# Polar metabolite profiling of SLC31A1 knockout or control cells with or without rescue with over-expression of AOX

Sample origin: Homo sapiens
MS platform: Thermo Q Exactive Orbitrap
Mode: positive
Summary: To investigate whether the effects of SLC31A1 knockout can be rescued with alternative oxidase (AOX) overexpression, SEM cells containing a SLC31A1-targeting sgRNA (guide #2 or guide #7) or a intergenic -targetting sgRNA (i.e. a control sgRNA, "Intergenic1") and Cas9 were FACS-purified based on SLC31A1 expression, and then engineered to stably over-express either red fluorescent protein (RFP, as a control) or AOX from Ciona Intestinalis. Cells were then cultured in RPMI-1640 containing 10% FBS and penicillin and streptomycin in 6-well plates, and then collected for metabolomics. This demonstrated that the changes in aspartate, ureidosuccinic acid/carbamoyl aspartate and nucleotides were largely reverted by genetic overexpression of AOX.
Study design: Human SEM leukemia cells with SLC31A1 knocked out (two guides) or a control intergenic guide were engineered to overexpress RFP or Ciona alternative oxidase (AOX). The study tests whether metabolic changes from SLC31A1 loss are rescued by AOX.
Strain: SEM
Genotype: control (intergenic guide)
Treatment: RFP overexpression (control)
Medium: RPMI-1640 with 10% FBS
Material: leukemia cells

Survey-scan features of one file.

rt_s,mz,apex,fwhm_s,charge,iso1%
483,298.111,8.5e4,27,-,-
483,205.068,7.2e4,8,-,-
483,495.062,6.9e4,7,-,-
483,194.102,6.8e4,61,-,-
483,168.077,6.0e4,15,-,-
485,218.066,3.2e5,26,-,-
485,407.080,2.6e5,26,-,-
485,168.011,2.5e5,26,-,-
485,235.092,2.5e5,14,-,-
485,403.084,2.4e5,63,-,-
485,260.076,2.4e5,41,-,-
485,190.071,2.1e5,45,-,-
485,333.080,2.0e5,27,-,-
485,257.077,2.0e5,23,-,-
485,233.066,1.9e5,33,-,-
485,156.029,1.8e5,50,-,-
485,351.009,1.7e5,14,-,-
485,345.041,1.6e5,15,-,-
485,142.050,1.5e5,33,-,-
485,410.072,1.4e5,14,-,-
485,242.066,1.3e5,32,-,-
485,290.055,1.2e5,14,-,-
485,246.061,1.2e5,29,-,-
485,192.041,9.6e4,18,-,-
485,144.029,9.5e4,66,-,-
485,429.062,8.7e4,26,-,-
485,200.017,8.2e4,39,-,-
485,307.081,8.2e4,15,-,-
485,264.071,8.0e4,24,-,-
485,143.034,7.8e4,18,-,-
485,393.120,7.7e4,26,-,-
485,162.040,7.2e4,27,-,-
485,158.045,6.3e4,27,-,-
485,343.063,6.1e4,27,-,-
485,363.070,6.1e4,21,-,-
485,284.097,6.0e4,27,-,-
485,482.093,6.0e4,8,-,-
485,180.050,5.9e4,9,-,-
485,330.102,5.8e4,29,-,-
485,760.576,5.7e4,90,-,-
485,335.015,5.6e4,18,-,-
485,157.134,4.8e4,32,-,-
485,346.112,4.6e4,30,-,-
485,384.149,4.6e4,12,-,-
486,313.033,2.2e5,17,-,-
486,303.068,2.2e5,23,-,-
486,147.029,1.8e5,12,-,-
486,336.072,1.5e5,15,1,34
486,373.074,1.4e5,32,-,-
486,232.027,1.0e5,9,-,-
486,319.046,9.3e4,14,-,-
486,327.079,8.4e4,26,-,-
486,129.018,8.1e4,14,-,-
486,338.088,6.5e4,6,-,-
486,335.057,6.3e4,23,-,-
486,378.101,6.1e4,44,-,-
486,312.037,5.8e4,15,-,-
486,304.102,5.7e4,36,-,-
486,382.077,5.6e4,15,-,-
486,251.076,5.2e4,24,-,-
486,140.034,5.2e4,26,-,-
486,126.055,4.9e4,107,-,-
486,149.064,4.9e4,8,-,-
486,417.064,4.5e4,12,-,-
488,210.061,2.0e5,30,-,-
488,288.071,1.3e5,14,-,-
488,312.092,1.0e5,23,-,-
488,215.055,9.1e4,36,-,-
488,257.066,9.0e4,14,-,-
488,341.027,7.1e4,15,-,-
488,352.086,5.7e4,17,-,-
488,299.075,5.4e4,51,-,-
488,201.040,5.1e4,11,-,-
488,179.034,4.5e4,18,-,-
488,406.097,4.0e4,14,-,-
489,248.076,2.8e5,50,-,-
489,265.103,2.5e5,11,-,-
489,214.032,2.5e5,23,-,-
489,273.058,2.4e5,18,-,-
489,209.077,2.3e5,38,-,-
489,319.076,2.1e5,15,-,-
489,216.087,1.7e5,33,-,-
489,410.128,1.6e5,33,-,-
489,208.082,1.5e5,48,-,-
489,174.076,1.3e5,30,-,-
489,176.055,1.1e5,32,-,-
489,277.102,1.1e5,23,-,-
489,331.064,1.0e5,26,-,-
489,230.066,1.0e5,38,-,-
489,128.034,9.2e4,42,-,-
489,321.092,8.3e4,39,-,-
489,170.045,7.4e4,35,-,-
489,263.087,7.1e4,21,-,-
489,143.045,7.0e4,35,-,-
489,188.055,5.9e4,41,-,-
489,182.045,5.0e4,42,-,-
489,129.066,4.5e4,12,-,-
489,308.097,3.6e4,15,-,-
491,203.056,2.0e5,14,-,-
491,354.101,7.8e4,38,-,-
491,356.117,7.1e4,41,-,-
491,157.049,6.9e4,44,-,-
491,666.129,6.5e4,12,-,-
491,189.985,6.3e4,33,-,-
491,118.050,3.4e4,6,-,-
493,238.092,3.0e5,20,-,-
493,167.034,1.1e5,39,-,-
493,317.047,1.0e5,23,-,-
493,363.053,5.2e4,24,-,-
493,408.083,4.3e4,8,-,-
494,361.074,1.3e5,24,-,-
494,322.105,8.7e4,12,-,-
494,326.107,7.1e4,35,-,-
494,277.053,4.8e4,14,-,-
494,435.090,4.3e4,8,-,-
494,226.071,4.1e4,14,-,-
494,127.039,3.3e4,8,-,-
496,314.084,1.1e5,12,-,-
496,141.999,9.4e4,15,-,-
496,386.128,7.5e4,45,-,-
496,286.113,6.9e4,17,-,-
496,234.061,4.6e4,20,-,-
496,316.063,4.5e4,23,-,-
496,307.042,4.3e4,8,-,-
497,396.111,1.4e5,57,-,-
497,247.140,1.3e5,18,-,-
497,221.085,4.2e4,23,-,-
497,581.008,4.0e4,6,-,-
497,406.131,3.3e4,14,-,-
499,405.099,2.6e5,27,-,-
499,342.102,2.2e5,26,-,-
499,398.127,1.7e5,51,-,-
499,401.068,1.1e5,26,-,-
499,349.075,6.5e4,44,-,-
499,363.031,6.3e4,21,-,-
499,96.044,5.5e4,36,-,-
499,372.091,5.5e4,32,-,-
499,380.080,4.7e4,8,-,-
499,344.107,4.3e4,6,-,-
499,256.045,3.9e4,12,-,-
500,231.047,2.3e5,11,-,-
500,228.050,9.7e4,18,-,-
500,300.070,3.4e4,14,-,-
502,251.095,1.5e5,73,-,-
502,595.112,1.1e5,18,-,-
502,191.103,6.4e4,11,-,-
502,584.144,3.9e4,6,-,-
503,88.112,1.5e5,20,-,-
503,431.057,1.4e5,14,-,-
503,201.087,8.1e4,29,-,-
503,205.118,6.8e4,21,-,-
503,335.037,6.1e4,12,-,-
503,187.108,5.9e4,11,-,-
503,449.068,5.3e4,32,-,-
503,320.066,5.1e4,14,-,-
503,275.124,4.3e4,6,-,-
503,281.105,4.0e4,17,-,-
503,404.087,3.0e4,11,-,-
505,512.160,2.4e5,12,-,-
505,332.095,1.9e5,12,-,-
505,215.066,1.7e5,12,-,-
505,416.138,8.4e4,15,-,-
505,395.106,7.8e4,15,-,-
505,343.043,7.2e4,15,-,-
505,517.171,5.9e4,8,-,-
505,182.033,4.8e4,27,-,-
505,332.063,4.6e4,14,-,-
505,175.090,4.4e4,15,-,-
505,276.079,3.6e4,9,-,-
505,309.059,3.5e4,8,-,-
505,153.091,3.5e4,15,-,-
506,310.113,2.9e5,15,-,-
506,192.087,2.5e5,29,-,-
506,274.092,2.4e5,21,-,-
506,292.102,1.9e5,38,-,-
506,333.059,1.8e5,11,-,-
506,194.118,1.7e5,147,-,-
506,556.147,1.6e5,15,-,-
506,431.078,1.3e5,72,-,-
506,412.144,1.2e5,11,-,-
506,293.010,9.4e4,15,-,-
506,530.171,8.9e4,15,-,-
506,500.160,6.8e4,21,-,-
506,430.134,6.4e4,16,-,-
506,199.060,6.0e4,20,-,-
506,168.069,5.9e4,107,-,-
506,494.149,5.8e4,17,-,-
506,444.378,5.0e4,30,-,-
506,163.075,4.6e4,38,-,-
506,523.129,4.3e4,16,-,-
506,167.107,3.3e4,18,-,-
508,524.161,3.2e5,12,1,28
508,196.073,2.5e5,23,-,-
508,460.146,1.5e5,9,-,-
508,84.044,1.5e5,39,-,-
508,211.019,1.2e5,16,-,-
508,377.070,1.0e5,45,-,-
508,357.117,8.9e4,10,-,-
508,124.073,8.8e4,15,-,-
508,456.134,7.7e4,15,-,-
